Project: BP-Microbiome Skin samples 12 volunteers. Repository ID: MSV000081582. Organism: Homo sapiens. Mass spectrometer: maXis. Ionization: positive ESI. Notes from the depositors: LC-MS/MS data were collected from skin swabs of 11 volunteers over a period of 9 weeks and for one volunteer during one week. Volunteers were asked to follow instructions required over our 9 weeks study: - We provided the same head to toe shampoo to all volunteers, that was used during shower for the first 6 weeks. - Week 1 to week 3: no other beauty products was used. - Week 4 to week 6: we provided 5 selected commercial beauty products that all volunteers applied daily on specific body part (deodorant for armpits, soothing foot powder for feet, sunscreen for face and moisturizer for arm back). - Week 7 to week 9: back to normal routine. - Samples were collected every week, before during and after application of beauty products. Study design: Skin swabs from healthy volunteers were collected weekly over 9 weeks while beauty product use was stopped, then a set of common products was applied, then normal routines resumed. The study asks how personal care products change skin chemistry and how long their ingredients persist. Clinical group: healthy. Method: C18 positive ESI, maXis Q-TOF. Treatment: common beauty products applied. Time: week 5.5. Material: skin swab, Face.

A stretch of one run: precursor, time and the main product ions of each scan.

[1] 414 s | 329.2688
109.1017/0.26
121.1024/0.68
135.1180/0.43
149.1348/0.26
163.1499/0.22
219.2106/0.90
237.2218/1.00
255.2307/0.49
311.2573/0.61
329.2643/0.61

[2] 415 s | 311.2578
83.0821/0.33
102.0898/0.34
156.0743/0.25
161.0909/0.25
163.1107/0.30
197.1574/0.26
253.1134/0.26
293.1519/0.36
296.2335/0.23
311.2534/1.00

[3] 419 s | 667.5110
181.1716/0.06
335.2697/0.06
337.0991/0.06
339.2487/0.62
339.3074/0.07
340.2546/0.24
342.7531/0.07
343.2477/0.06
351.2516/1.00
352.2548/0.21

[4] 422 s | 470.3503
91.0717/0.72
111.0729/0.68
133.0867/1.00
171.0970/0.65
227.0251/0.75
235.0167/0.85
320.1808/0.72
362.2194/0.67
461.8322/0.83
462.3416/0.96

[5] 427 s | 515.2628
134.1034/0.08
137.0547/0.09
191.1715/0.10
210.1115/0.09
212.1566/0.09
397.2775/0.12
435.3257/0.09
435.3674/0.12
513.3506/0.17
515.2648/1.00

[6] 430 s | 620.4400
155.1420/0.09
163.0854/0.08
179.1200/0.08
237.0754/0.09
283.7596/0.08
540.4480/0.09
559.2849/0.11
617.9213/0.09
618.2983/0.08
620.4433/1.00

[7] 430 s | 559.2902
89.0625/0.08
157.0868/0.06
195.0558/0.07
303.0782/0.07
439.3520/0.07
440.3510/0.07
479.3914/0.10
496.3396/0.07
550.1482/0.07
559.2907/1.00

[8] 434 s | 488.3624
93.0726/0.11
111.1232/0.13
189.1621/0.14
190.1394/0.11
224.1616/0.11
235.7578/0.15
270.9348/0.12
448.0849/0.14
486.2490/0.11
488.3622/1.00

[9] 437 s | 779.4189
311.2830/0.10
328.9549/0.10
423.2193/0.12
491.4001/0.11
659.5758/0.10
679.4823/0.14
679.5632/0.12
680.4894/0.15
744.2585/0.12
779.4202/1.00

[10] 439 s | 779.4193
129.0550/0.56
162.1878/0.57
339.2900/0.57
348.2231/0.46
383.1878/0.50
389.2362/0.40
421.2764/0.43
438.3046/0.40
777.4366/0.51
779.4216/1.00

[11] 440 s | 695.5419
221.0296/0.14
281.2507/0.12
285.3422/0.12
353.2695/0.32
364.8127/0.10
365.2654/1.00
365.3598/0.09
366.2668/0.26
544.3116/0.10
693.4443/0.11

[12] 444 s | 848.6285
89.0717/0.09
95.0895/0.10
127.1671/0.12
133.0880/0.25
141.1576/0.09
167.1339/0.09
644.2474/0.09
676.0031/0.11
808.0041/0.10
848.6286/1.00

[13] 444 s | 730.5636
173.1539/0.32
175.1485/0.21
221.1448/0.21
227.2377/0.22
244.1053/0.23
317.1890/0.21
321.0777/0.20
405.3296/0.24
713.5446/0.24
730.5691/1.00

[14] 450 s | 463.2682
107.9666/0.25
111.0457/0.34
149.1663/0.29
207.9673/0.26
349.1066/0.25
383.3149/1.00
383.7135/0.28
384.3210/0.33
423.0819/0.25
463.2691/0.34

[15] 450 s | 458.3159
133.0910/0.51
143.1058/0.42
151.0948/0.67
179.1518/0.42
259.0719/0.43
281.7004/0.40
361.3309/1.00
362.3352/0.63
378.3672/0.40
389.3375/0.42

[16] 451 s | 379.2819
110.0717/0.25
151.1493/0.22
232.0770/0.68
233.0780/0.50
250.0876/0.80
265.1354/0.21
313.7186/0.22
334.2513/0.21
353.1836/0.25
379.2865/1.00

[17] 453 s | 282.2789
83.0862/0.26
97.1027/0.41
111.1172/0.31
225.2266/0.28
243.2313/0.49
245.2248/0.42
247.2476/0.24
263.2368/0.51
265.2539/0.26
282.2824/1.00

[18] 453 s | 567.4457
89.0618/0.81
102.0652/1.00
111.0792/0.83
124.0823/0.78
133.0856/0.96
134.0896/0.88
146.0939/0.84
325.2147/0.95
325.2518/0.93
427.3381/0.92

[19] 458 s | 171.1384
101.1160/0.09
112.1125/0.22
146.9795/0.06
171.1398/1.00

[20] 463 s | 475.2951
90.9788/0.35
120.9787/0.35
147.1218/0.31
149.0620/0.34
199.0210/0.30
201.1721/0.39
251.0440/0.55
363.1719/1.00
419.2384/0.57
421.3542/0.29

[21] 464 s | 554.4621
102.0657/0.57
128.1668/0.56
133.0856/0.96
177.1142/0.63
200.0965/0.58
226.1154/0.54
292.1760/0.65
303.1889/0.60
470.1220/0.71
554.4684/1.00

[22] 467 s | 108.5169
98.5103/1.00
99.5132/0.43
106.0135/0.43
106.0709/0.21
108.5171/0.45

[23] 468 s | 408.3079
81.0189/0.30
206.1510/0.38
221.1750/0.90
222.1779/0.36
223.2073/0.28
236.1644/0.54
250.1778/1.00
266.1702/0.29
362.3111/0.30
406.2992/0.47

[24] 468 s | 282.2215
107.0846/0.29
134.1021/0.23
135.1183/0.21
149.1347/0.24
210.1288/0.32
211.1530/0.24
214.1127/0.28
242.2516/0.31
265.9904/0.30
282.2239/1.00

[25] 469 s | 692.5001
118.0879/0.18
177.1114/0.13
201.1156/0.17
379.0779/0.14
455.3137/0.13
688.5540/0.15
688.5876/0.17
689.5410/0.28
690.4752/0.27
692.4970/1.00

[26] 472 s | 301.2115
135.1183/0.22
156.1687/0.30
179.8497/0.27
240.2386/0.43
258.2535/0.56
273.1711/0.22
277.2638/0.25
283.2106/0.20
283.2596/0.32
301.2094/1.00

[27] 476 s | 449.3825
89.0587/0.41
133.0869/0.98
177.1088/0.40
178.0970/0.40
217.1076/0.32
239.1528/0.34
378.2503/0.34
435.3525/0.40
447.3447/0.35
449.3776/1.00

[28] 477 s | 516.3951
157.1241/0.40
197.1212/0.40
210.1115/0.47
223.1301/0.48
243.1467/0.40
313.2753/0.50
473.2305/0.44
481.3584/0.42
507.8451/0.40
516.3988/1.00

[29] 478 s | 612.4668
111.0834/0.25
177.1117/0.29
186.1204/0.27
283.2627/0.43
295.1853/0.45
327.2264/0.89
339.2891/0.26
609.4016/0.31
609.9121/0.26
612.4609/1.00

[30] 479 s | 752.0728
173.1540/0.44
185.1373/0.27
217.1223/0.22
233.1751/0.34
269.7213/0.38
470.2686/0.25
743.0615/0.24
744.5573/0.29
750.4816/0.22
752.0800/1.00

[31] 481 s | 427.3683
135.1196/0.39
147.1133/0.48
148.1168/0.33
153.1040/0.36
159.1163/0.39
177.1696/0.33
190.1668/0.39
368.3396/0.60
409.3482/0.31
427.3673/1.00

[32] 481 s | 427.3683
123.1177/0.24
135.1149/0.32
161.1314/0.34
163.1455/0.47
206.1510/0.25
324.3282/0.31
367.3374/0.45
368.3374/0.26
424.8750/0.24
427.3676/1.00

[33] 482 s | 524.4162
140.0805/0.25
181.0835/0.23
209.0755/0.23
283.1787/0.32
458.1351/0.23
479.3893/0.37
507.4471/0.36
521.3482/0.34
522.3453/0.40
524.4192/1.00

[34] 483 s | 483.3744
89.0591/0.17
132.0625/0.17
201.1524/0.15
207.2170/0.16
228.1408/0.17
267.1493/0.15
423.3398/0.17
480.3730/0.33
481.3679/0.59
483.3755/1.00

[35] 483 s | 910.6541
164.9261/0.06
228.1978/0.06
251.2006/0.05
315.2299/0.07
409.3139/0.06
413.2406/0.06
906.7130/0.11
906.8123/0.06
907.7064/0.08
910.6514/1.00

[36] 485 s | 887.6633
115.1118/0.80
116.1153/0.54
173.1564/0.97
175.1319/0.71
185.8954/0.44
231.1944/1.00
233.1705/0.44
242.8461/0.47
251.1973/0.44
507.3703/0.46

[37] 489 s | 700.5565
151.1541/0.55
177.1195/0.49
217.1516/0.59
373.1410/0.66
398.8284/0.56
542.4305/0.57
565.1416/0.64
608.3912/0.57
658.4382/1.00
700.5488/0.78

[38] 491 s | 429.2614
151.0711/0.14
188.1220/0.14
225.9123/0.16
233.0280/0.16
312.0448/0.15
312.2977/0.30
360.4142/0.19
406.2270/0.19
413.3781/0.14
429.2629/1.00

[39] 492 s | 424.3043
149.0595/0.52
173.1314/0.30
184.8859/0.58
195.1224/0.29
217.0462/0.30
239.1245/0.43
241.2123/1.00
242.2227/0.32
380.6823/0.31
422.1585/0.31

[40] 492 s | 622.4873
95.0838/0.48
127.0933/0.74
205.1902/0.50
215.1258/1.00
233.0917/0.63
266.1657/0.66
317.2035/0.68
467.2388/0.50
587.4366/0.59
608.2933/0.62

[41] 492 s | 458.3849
175.1303/0.48
176.0285/0.76
188.1286/1.00
200.9777/0.52
206.1381/0.49
209.1531/0.48
233.1494/0.60
323.2581/0.53
443.1628/0.63
456.3376/0.52

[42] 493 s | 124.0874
105.0028/0.19
106.9757/0.36
120.0468/0.50
124.0889/1.00

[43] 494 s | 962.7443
117.0900/0.16
160.1388/0.17
193.0895/0.19
219.0629/0.18
302.2172/0.16
437.8890/0.15
531.3759/0.19
959.6476/0.16
960.6578/0.16
962.7314/1.00

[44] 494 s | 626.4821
86.1025/0.23
123.0934/0.24
217.0519/0.24
217.9255/0.23
237.2283/0.31
291.0959/0.25
357.1494/0.28
623.3326/0.53
624.3348/0.36
626.4855/1.00

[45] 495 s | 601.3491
88.0522/0.10
109.1039/0.10
135.0431/0.37
161.0966/1.00
162.0965/0.14
173.0659/0.09
175.1381/0.10
270.8824/0.10
295.1682/0.39
395.2593/0.10

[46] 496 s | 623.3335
89.0568/0.18
91.0489/0.17
161.0959/0.38
173.1185/0.20
217.0460/0.18
241.2501/0.18
271.2654/0.22
355.2546/0.18
621.4244/0.18
623.3282/1.00

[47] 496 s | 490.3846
81.0328/0.71
115.1112/0.73
115.1426/0.49
116.1131/0.71
173.1517/1.00
175.1365/0.61
185.1383/0.64
214.1540/0.96
289.2560/0.60
365.2966/0.56

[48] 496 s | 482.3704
101.0984/0.65
175.1332/0.83
188.1292/1.00
231.2060/0.66
232.9064/0.80
233.1763/0.67
269.7385/0.64
426.8808/0.68
463.3975/0.73
480.4063/0.64

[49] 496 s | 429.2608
109.0998/0.36
121.1054/0.42
158.9659/0.43
176.0442/0.38
184.8857/0.28
212.0002/0.28
265.1902/0.34
286.1756/0.33
314.1481/0.29
429.2619/1.00

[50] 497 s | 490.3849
81.0293/0.27
115.1118/1.00
117.0913/0.56
173.1535/0.63
175.1296/0.34
185.1354/0.24
214.1611/0.35
231.1953/0.30
243.1766/0.32
484.3531/0.46

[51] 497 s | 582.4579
133.0856/0.26
135.0490/0.28
185.0860/0.25
195.0696/0.26
209.1301/0.25
255.8281/0.24
313.3067/0.28
518.1786/0.27
565.4786/0.48
582.4593/1.00

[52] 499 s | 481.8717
81.0292/0.28
99.0813/0.28
101.0979/0.27
115.1113/0.93
116.1153/0.23
117.0897/0.62
173.1526/1.00
175.1325/0.61
185.1353/0.53
231.1915/0.54

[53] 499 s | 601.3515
103.0522/0.16
105.0699/0.16
135.0446/1.00
136.0474/0.17
209.1127/0.15
269.1185/0.22
376.3349/0.15
396.7031/0.16
504.3967/0.15
599.4429/0.23

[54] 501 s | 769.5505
126.0645/0.39
133.0841/0.73
166.0948/0.39
170.1312/0.38
215.1275/1.00
216.1304/0.38
245.1938/0.41
320.7325/0.45
600.1572/0.38
767.6078/0.38

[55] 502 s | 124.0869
124.0393/0.36
124.0868/1.00

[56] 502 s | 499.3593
113.0638/0.45
135.0791/0.25
158.9660/0.26
167.1058/0.23
209.1157/0.25
245.0413/0.23
353.2680/0.31
427.3165/0.23
465.3571/0.24
499.3608/1.00

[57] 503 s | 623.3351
115.0809/0.18
135.1323/0.16
190.9080/0.22
227.9728/0.14
253.1169/0.14
513.2221/0.16
532.7746/0.14
617.4621/0.15
621.4308/0.15
623.3358/1.00

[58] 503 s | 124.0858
100.0315/0.28
124.0865/1.00

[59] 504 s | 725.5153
89.0568/0.82
102.0678/0.80
117.0878/0.83
162.1955/0.75
177.1086/0.90
221.1391/0.80
720.4810/0.77
723.5364/0.77
723.8038/0.98
725.5089/1.00

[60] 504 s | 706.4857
117.0912/0.23
133.0869/0.42
141.1672/0.26
177.1110/0.35
210.1165/0.41
217.1281/0.35
320.1844/0.23
703.5057/1.00
704.0020/0.59
706.4873/0.73

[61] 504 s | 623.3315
110.1050/0.40
161.0885/0.40
183.0631/0.42
223.0559/0.34
297.0211/0.35
333.2234/0.35
445.2660/0.45
479.3348/0.34
559.7388/0.53
623.3352/1.00

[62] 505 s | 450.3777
105.0327/0.33
149.0594/1.00
150.0657/0.22
151.1004/0.18
205.2443/0.21
266.0781/0.18
267.2331/0.93
268.2369/0.28
299.2912/0.20
450.3791/0.31

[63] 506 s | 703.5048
89.0624/0.51
133.0843/0.57
208.8943/0.50
351.2978/0.50
370.2512/0.53
381.2758/0.55
566.3993/0.52
699.9919/0.63
700.1469/0.62
703.5028/1.00

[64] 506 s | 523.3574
133.0878/0.18
139.0869/0.18
149.0595/0.18
165.1277/0.19
233.1796/0.23
273.2006/0.18
301.2259/0.17
324.3096/0.19
521.3732/0.19
523.3622/1.00

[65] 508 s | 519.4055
115.1118/0.82
117.0930/0.50
173.1533/1.00
231.1951/0.34
241.2056/0.32
269.7238/0.32
311.2908/0.50
510.8927/0.35
511.8940/0.38
513.3647/0.33

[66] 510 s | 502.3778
117.0908/0.98
173.1530/1.00
175.1333/0.41
184.8954/0.44
228.1286/0.40
233.1669/0.40
242.8553/0.51
370.3238/0.38
420.7951/0.42
421.7866/0.38

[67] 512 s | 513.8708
99.0807/0.47
115.1113/0.83
117.0887/0.99
173.1541/1.00
174.1555/0.52
175.1311/0.70
185.1340/0.84
232.1953/0.44
233.1731/0.50
290.7302/0.41

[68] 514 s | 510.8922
116.0812/0.37
116.1154/0.38
117.0916/0.56
173.1543/1.00
175.1316/0.67
177.2043/0.36
185.1343/0.37
243.1810/0.36
368.2880/0.37
483.4176/0.35

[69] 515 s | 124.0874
124.0393/0.27
124.0871/1.00

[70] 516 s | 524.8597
109.1102/0.54
142.0922/0.66
173.1601/0.56
252.1625/0.53
265.1677/0.86
269.2263/0.57
488.3469/0.60
510.3705/1.00
518.8883/0.63
524.8563/0.70

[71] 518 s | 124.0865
123.0981/0.17
123.1144/0.15
124.0414/0.05
124.0882/1.00
124.1145/0.23

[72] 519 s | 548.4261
76.0770/0.45
101.0940/0.47
115.1119/0.76
117.0887/0.74
173.1531/1.00
214.1537/0.64
231.1926/0.58
289.2319/0.45
298.7330/0.66
539.9178/0.84

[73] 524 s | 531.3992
115.1099/0.58
117.0915/0.86
175.1287/0.64
200.9750/0.58
241.1362/0.55
251.1756/0.61
260.1613/1.00
316.8568/0.54
497.3891/0.60
529.4030/0.71

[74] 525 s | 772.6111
99.0824/0.51
115.1136/0.85
140.0782/0.54
173.1508/0.92
173.1734/0.50
214.1508/1.00
261.7090/0.55
269.7193/0.52
291.2155/0.58
371.1702/0.55

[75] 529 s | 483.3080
99.0793/0.12
183.2190/0.13
184.8931/0.23
227.1328/0.10
369.8342/0.10
440.4297/0.12
465.3839/0.11
480.3883/0.10
481.3806/0.16
483.3080/1.00

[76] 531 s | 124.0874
85.9422/0.14
124.0873/1.00

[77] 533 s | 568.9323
101.0960/0.22
115.1116/0.71
117.0932/0.67
173.1536/1.00
175.1332/0.42
231.1972/0.33
233.1775/0.33
234.1823/0.29
290.2328/0.29
429.2745/0.20

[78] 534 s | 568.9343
101.0950/0.23
115.1117/0.94
117.0907/1.00
173.1555/0.88
175.1331/0.40
214.1550/0.28
231.1969/0.22
233.1771/0.23
243.1764/0.19
269.7138/0.24

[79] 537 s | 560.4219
115.1115/0.46
117.0915/1.00
173.1513/0.70
176.1343/0.71
203.1708/0.52
231.1952/0.47
233.1743/0.89
335.3102/0.63
342.7810/0.47
558.9028/0.52

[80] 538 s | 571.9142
81.0320/0.28
101.0964/0.35
115.1122/0.76
116.1169/0.28
117.0921/0.56
173.1539/1.00
214.1537/0.60
231.1952/0.48
243.1748/0.56
429.2791/0.35

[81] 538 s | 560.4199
101.0702/0.58
115.1087/0.99
115.1322/1.00
117.0895/0.98
174.1454/0.69
189.1472/0.65
290.2394/0.58
393.2549/0.61
502.7561/0.69
506.6863/0.59

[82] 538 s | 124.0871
123.0902/0.19
123.9617/0.11
124.0328/0.08
124.0880/1.00

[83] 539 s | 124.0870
98.8698/0.02
124.0875/1.00

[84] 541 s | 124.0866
97.0791/0.11
124.0871/1.00

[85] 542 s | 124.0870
82.0183/0.15
83.0641/0.13
108.9421/0.08
108.9567/0.05
124.0887/1.00

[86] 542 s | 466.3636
95.0857/0.80
109.1020/0.52
149.0595/0.95
150.0612/0.73
177.1169/0.51
283.2586/1.00
284.2622/0.56
327.8242/0.56
397.3136/0.55
449.3698/0.60

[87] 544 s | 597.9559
102.0981/0.20
115.1119/0.45
117.0903/0.33
173.1554/1.00
185.1322/0.20
214.1597/0.33
243.1729/0.20
291.2124/0.20
337.2716/0.25
385.9958/0.20

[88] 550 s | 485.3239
82.0724/0.10
135.1208/0.10
151.9864/0.08
169.0828/0.08
330.9885/0.08
422.7186/0.07
446.3661/0.08
483.4140/0.09
483.6974/0.08
485.3243/1.00

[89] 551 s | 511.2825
142.0213/0.09
142.9387/1.00
142.9666/0.16
187.1472/0.11
192.9184/0.10
208.8860/0.09
272.8725/0.08
466.5003/0.09
495.4295/0.10
511.2785/0.12

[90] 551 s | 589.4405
90.9751/0.50
97.1047/0.46
101.0941/0.97
115.1130/0.51
117.0937/1.00
175.1225/0.50
289.1836/0.52
297.2339/0.55
299.2629/0.50
305.8813/0.67

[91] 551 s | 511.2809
89.0625/0.07
104.9071/0.08
142.9388/1.00
144.9320/0.08
160.9493/0.20
177.1143/0.10
182.8884/0.08
470.9763/0.10
509.3808/0.08
511.2842/0.19

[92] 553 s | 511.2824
142.9387/1.00
142.9665/0.06
144.9361/0.07
160.9496/0.18
185.9580/0.08
251.8156/0.07
286.8995/0.06
384.6959/0.07
470.3941/0.06
511.2832/0.20

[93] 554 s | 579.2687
74.9508/0.32
164.9224/1.00
166.9133/0.31
210.9279/0.28
216.9351/0.26
251.1661/0.28
301.7337/0.31
351.3057/0.32
501.2638/0.27
577.4346/0.33

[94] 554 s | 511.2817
111.1129/0.07
142.9386/1.00
144.9371/0.17
145.0293/0.07
169.1940/0.08
238.2249/0.10
246.0759/0.08
308.2990/0.07
472.1033/0.07
511.2800/0.09

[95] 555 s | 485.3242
80.9489/0.08
150.9711/0.10
184.9212/0.09
192.8936/0.09
207.2173/0.08
317.9549/0.08
337.3591/0.08
483.2912/0.08
483.4015/0.12
485.3225/1.00

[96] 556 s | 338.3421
85.0655/0.76
96.0887/0.73
144.0661/0.54
167.0367/0.68
185.0267/0.79
190.9054/0.68
200.9808/0.60
237.2104/0.60
272.9186/0.54
338.3463/1.00

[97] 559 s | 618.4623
115.1108/1.00
117.0930/0.73
119.1101/0.37
124.0905/0.33
173.1564/0.41
190.9138/0.32
269.7196/0.36
332.2125/0.33
551.8945/0.32
562.8815/0.34

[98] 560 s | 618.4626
81.0349/0.67
115.1177/1.00
117.0904/0.82
135.1002/0.63
145.8254/0.65
173.1529/0.97
175.1346/1.00
233.1734/0.75
369.7628/0.70
575.5117/0.72

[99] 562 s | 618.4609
115.0758/0.52
117.0903/0.64
171.9226/0.51
173.1498/1.00
174.1584/0.86
175.1328/0.98
209.1274/0.55
284.8157/0.54
285.2688/0.51
506.3506/0.53

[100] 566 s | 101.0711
101.0121/0.20
101.0713/1.00

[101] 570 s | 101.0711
82.9338/0.24
101.0717/1.00

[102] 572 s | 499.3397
80.9453/0.23
133.9816/0.25
184.8887/0.29
273.1089/0.22
284.8112/0.43
303.0403/0.26
357.1422/0.21
365.1360/0.22
369.8003/0.20
499.3449/1.00

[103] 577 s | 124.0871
109.1416/0.10
118.1488/0.08
121.9627/0.10
124.0885/1.00

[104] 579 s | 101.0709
100.0851/0.57
100.9481/0.45
101.0686/1.00

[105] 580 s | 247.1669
80.9470/0.35
80.9631/0.67
107.9628/0.41
124.0851/0.97
125.0914/0.47
126.0912/0.50
168.9688/0.12
181.9753/0.26
184.8885/0.39
247.1689/1.00

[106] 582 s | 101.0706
99.0972/0.20
101.0711/1.00

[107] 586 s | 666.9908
159.1392/0.50
161.1215/0.49
173.1534/0.97
214.1479/0.68
226.9536/0.57
281.9211/0.57
365.2881/0.54
656.0025/0.80
664.5131/0.56
666.9854/1.00

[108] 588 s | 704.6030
117.0966/0.70
208.1398/0.58
241.1859/0.60
250.8735/0.61
281.2488/1.00
283.2680/0.61
396.7794/0.60
413.9529/0.68
521.8605/0.62
704.6014/0.72

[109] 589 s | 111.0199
100.0096/1.00

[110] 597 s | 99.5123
74.9370/0.14
77.0512/0.10
79.0190/0.66
88.0041/0.38
88.0230/0.59
90.0049/0.10
97.0089/1.00
97.0285/0.56
98.0066/0.37

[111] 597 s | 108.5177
79.0180/0.07
86.0049/0.08
96.0107/0.08
97.0093/0.09
97.0282/0.07
98.0140/1.00
100.0088/0.07
103.9685/0.10
106.0136/0.09
107.0170/0.22

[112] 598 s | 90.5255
79.0178/0.45
87.0032/0.07
88.0236/1.00
88.1212/0.03
